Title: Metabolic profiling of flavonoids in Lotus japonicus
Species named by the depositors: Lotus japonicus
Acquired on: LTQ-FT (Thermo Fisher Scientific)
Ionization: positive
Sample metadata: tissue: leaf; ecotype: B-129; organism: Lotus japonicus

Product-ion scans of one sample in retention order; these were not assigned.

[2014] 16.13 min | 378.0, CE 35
strong (>30%): 309.9
medium (5-30%): 308.0 309.1 310.9

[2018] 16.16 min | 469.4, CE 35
strong (>30%): 235.1 297.2 425.1 451.2 452.2 453.0
medium (5-30%): 308.1 423.1 428.0 429.1

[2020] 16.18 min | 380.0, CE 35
strong (>30%): 311.0 311.9
medium (5-30%): 310.0 313.0
weak (<5%): 333.0

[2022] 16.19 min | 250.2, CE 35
strong (>30%): 115.0 173.0
medium (5-30%): 117.0 174.0 175.1 231.0
weak (<5%): 101.1 116.0

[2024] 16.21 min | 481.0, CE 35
strong (>30%): 440.0
medium (5-30%): 438.0 439.0 441.0 457.5
weak (<5%): 252.1 455.4 456.6

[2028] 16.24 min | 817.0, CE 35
strong (>30%): 437.9 439.9 442.0
medium (5-30%): 343.9 345.9 439.1 441.0 457.5 534.0 619.3

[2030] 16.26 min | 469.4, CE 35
strong (>30%): 235.3 425.0
medium (5-30%): 297.1 423.0 424.0 427.8 429.0 451.0 452.0 453.1

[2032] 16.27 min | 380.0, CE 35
strong (>30%): 311.0 311.9
medium (5-30%): 310.0 312.9

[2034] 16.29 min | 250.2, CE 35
strong (>30%): 173.0
medium (5-30%): 101.0 115.0 117.1 174.0 175.0
weak (<5%): 116.1 231.0

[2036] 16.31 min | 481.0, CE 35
strong (>30%): 438.0 440.0
medium (5-30%): 252.1 438.9 441.0 455.5 457.6
weak (<5%): 456.9 458.6

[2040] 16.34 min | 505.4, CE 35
strong (>30%): 271.2
medium (5-30%): 389.2 409.0 438.0 439.2 458.9 463.4 486.2 487.0 488.0

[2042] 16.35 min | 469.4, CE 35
strong (>30%): 235.2 453.1
medium (5-30%): 297.2 422.9 425.0 428.9 450.2 451.0 452.2 454.0

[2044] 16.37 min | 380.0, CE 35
strong (>30%): 311.0 311.9
medium (5-30%): 309.9 312.9

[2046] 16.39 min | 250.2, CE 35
strong (>30%): 173.0
medium (5-30%): 101.1 115.0 117.2 174.1 175.0 230.9
weak (<5%): 116.2

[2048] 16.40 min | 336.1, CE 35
strong (>30%): 207.0
medium (5-30%): 130.1 189.1 190.1 208.1 318.1
weak (<5%): 172.1 233.2 293.9 319.2

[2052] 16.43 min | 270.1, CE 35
strong (>30%): 185.1 243.2
medium (5-30%): 225.2 227.2 228.0 238.7 244.2 248.4 249.3 253.1

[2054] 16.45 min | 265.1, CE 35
strong (>30%): 162.9 180.0 248.1
medium (5-30%): 144.9 162.2 220.9 238.1 247.2 249.1
weak (<5%): 246.2

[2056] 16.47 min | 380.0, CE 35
strong (>30%): 310.0 311.0 312.0
medium (5-30%): 313.0

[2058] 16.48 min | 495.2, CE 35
strong (>30%): 324.9 369.9 370.7 371.8 409.2 409.9 460.7 475.8
medium (5-30%): 432.2 477.1

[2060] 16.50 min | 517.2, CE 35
strong (>30%): 270.1
medium (5-30%): 392.3
weak (<5%): 391.3 393.2

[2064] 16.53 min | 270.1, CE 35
strong (>30%): 185.1 243.0
medium (5-30%): 212.1 244.2
weak (<5%): 226.0 240.1 253.0

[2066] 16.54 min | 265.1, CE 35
strong (>30%): 162.9 180.0 248.0
medium (5-30%): 145.0 220.8 249.3
weak (<5%): 181.0 248.7

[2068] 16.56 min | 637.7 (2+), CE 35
strong (>30%): 390.6 513.9
medium (5-30%): 267.1
weak (<5%): 581.2

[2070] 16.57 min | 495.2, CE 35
strong (>30%): 370.7 460.7 476.1 477.2
medium (5-30%): 247.2 370.0 409.1 410.0 452.1 480.5

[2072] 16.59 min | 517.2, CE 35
strong (>30%): 270.1
medium (5-30%): 392.3
weak (<5%): 391.2 393.2

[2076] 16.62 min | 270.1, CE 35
strong (>30%): 185.0 243.2
medium (5-30%): 244.2
weak (<5%): 226.6 241.2 250.8 251.9 253.0

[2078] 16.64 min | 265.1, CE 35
strong (>30%): 162.9 180.1 248.0
medium (5-30%): 145.1 221.0 249.1
weak (<5%): 163.9 181.2 219.0 238.1

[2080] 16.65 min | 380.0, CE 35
strong (>30%): 310.9 311.9
medium (5-30%): 309.9 312.9

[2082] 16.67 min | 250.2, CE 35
strong (>30%): 115.0 173.0
medium (5-30%): 101.1 117.0 174.0 175.0 231.0

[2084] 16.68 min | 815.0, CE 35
strong (>30%): 438.0 440.0
medium (5-30%): 242.1 343.9 439.1 441.0 442.0 457.7 532.0 534.0

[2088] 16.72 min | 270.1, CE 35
strong (>30%): 185.2 243.2 244.2 249.7 251.0 253.1 259.9
medium (5-30%): 226.0 228.6 257.4

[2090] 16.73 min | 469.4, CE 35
strong (>30%): 235.2 345.4 427.9 452.2
medium (5-30%): 340.0 413.2 423.0 429.0 451.1 460.4

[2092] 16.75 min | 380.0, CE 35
strong (>30%): 311.0 311.9
medium (5-30%): 310.0 312.9

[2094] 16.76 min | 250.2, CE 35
strong (>30%): 115.0 173.0
medium (5-30%): 101.0 117.1 174.0 174.9
weak (<5%): 116.0 230.9

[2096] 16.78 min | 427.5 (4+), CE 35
strong (>30%): 406.1 487.8 493.9 532.2 541.0
medium (5-30%): 229.1 363.5 503.0 503.7 526.2

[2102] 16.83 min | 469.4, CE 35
strong (>30%): 235.2 425.0 427.9 452.1
medium (5-30%): 423.0 428.9 443.3 451.0 453.1 460.1

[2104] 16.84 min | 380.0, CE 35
strong (>30%): 311.1 312.0
medium (5-30%): 310.0 313.0

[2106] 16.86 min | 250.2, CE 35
strong (>30%): 115.0 173.0
medium (5-30%): 101.1 117.0 174.0 175.0
weak (<5%): 116.0 231.0

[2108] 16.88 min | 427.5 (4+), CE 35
strong (>30%): 229.2 487.7 488.4 493.7 503.1 541.0
medium (5-30%): 406.0 462.6 526.0 532.1

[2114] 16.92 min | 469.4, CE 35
strong (>30%): 235.2 427.8
medium (5-30%): 422.9 425.0 443.4 444.4 447.9 450.9 452.0 453.2

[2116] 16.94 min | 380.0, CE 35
strong (>30%): 310.9 311.9
medium (5-30%): 310.0 312.9

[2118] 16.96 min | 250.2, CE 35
strong (>30%): 173.0
medium (5-30%): 101.0 115.0 117.0 174.0 174.9
weak (<5%): 116.1 230.9

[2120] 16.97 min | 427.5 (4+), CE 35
strong (>30%): 406.0 487.8 493.9 532.2 540.8
medium (5-30%): 229.2 462.9 503.2 526.1 671.5

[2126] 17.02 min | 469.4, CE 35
strong (>30%): 235.3 423.0 424.9 450.9
medium (5-30%): 297.0 307.1 428.9 452.1 453.2 461.3

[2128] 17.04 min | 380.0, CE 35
strong (>30%): 311.0 312.0
medium (5-30%): 310.0 312.9

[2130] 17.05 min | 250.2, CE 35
strong (>30%): 115.0 173.0
medium (5-30%): 117.0 174.1 175.1 230.9
weak (<5%): 101.0

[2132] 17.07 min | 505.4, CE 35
strong (>30%): 271.2 438.1
medium (5-30%): 371.1 388.9 406.4 459.1 485.2 486.1 487.3 488.2

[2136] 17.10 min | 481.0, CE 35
strong (>30%): 439.9
medium (5-30%): 438.0 439.1 441.0 457.6
weak (<5%): 456.7 458.6

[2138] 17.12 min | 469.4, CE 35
strong (>30%): 235.2 428.8
medium (5-30%): 297.1 423.1 424.1 425.2 451.2 452.2 453.1 460.2

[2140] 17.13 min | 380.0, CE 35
strong (>30%): 311.1 312.0
medium (5-30%): 309.9 313.0

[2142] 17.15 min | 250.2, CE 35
strong (>30%): 115.0 173.0
medium (5-30%): 101.0 117.1 174.1 175.0 230.9
weak (<5%): 116.1

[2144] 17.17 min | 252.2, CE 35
strong (>30%): 207.1
medium (5-30%): 208.2
weak (<5%): 235.0

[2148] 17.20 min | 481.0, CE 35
strong (>30%): 438.0 439.9
medium (5-30%): 439.1 440.9 456.7 457.6
weak (<5%): 427.2 455.7

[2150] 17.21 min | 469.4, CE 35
strong (>30%): 235.3 423.0 425.1 451.0 452.1 460.2
medium (5-30%): 424.0 428.9 443.6 461.1

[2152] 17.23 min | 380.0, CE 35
strong (>30%): 311.0 312.0
medium (5-30%): 310.0 313.1

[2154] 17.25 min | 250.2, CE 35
strong (>30%): 114.9 173.0
medium (5-30%): 101.0 117.0 174.0 175.0 231.0
weak (<5%): 115.9

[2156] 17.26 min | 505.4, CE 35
strong (>30%): 271.2 438.0 460.2
medium (5-30%): 422.8 453.6 459.0 479.8 486.0 487.1 488.1

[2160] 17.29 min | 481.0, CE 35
strong (>30%): 438.0 440.0
medium (5-30%): 439.1 441.0 455.6 457.6
weak (<5%): 456.7

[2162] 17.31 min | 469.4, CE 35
strong (>30%): 235.2 423.0 425.1 450.9 452.0
medium (5-30%): 428.1 429.0 441.7 453.2 460.4

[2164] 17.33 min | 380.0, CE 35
strong (>30%): 311.0 312.0
medium (5-30%): 309.9 313.0
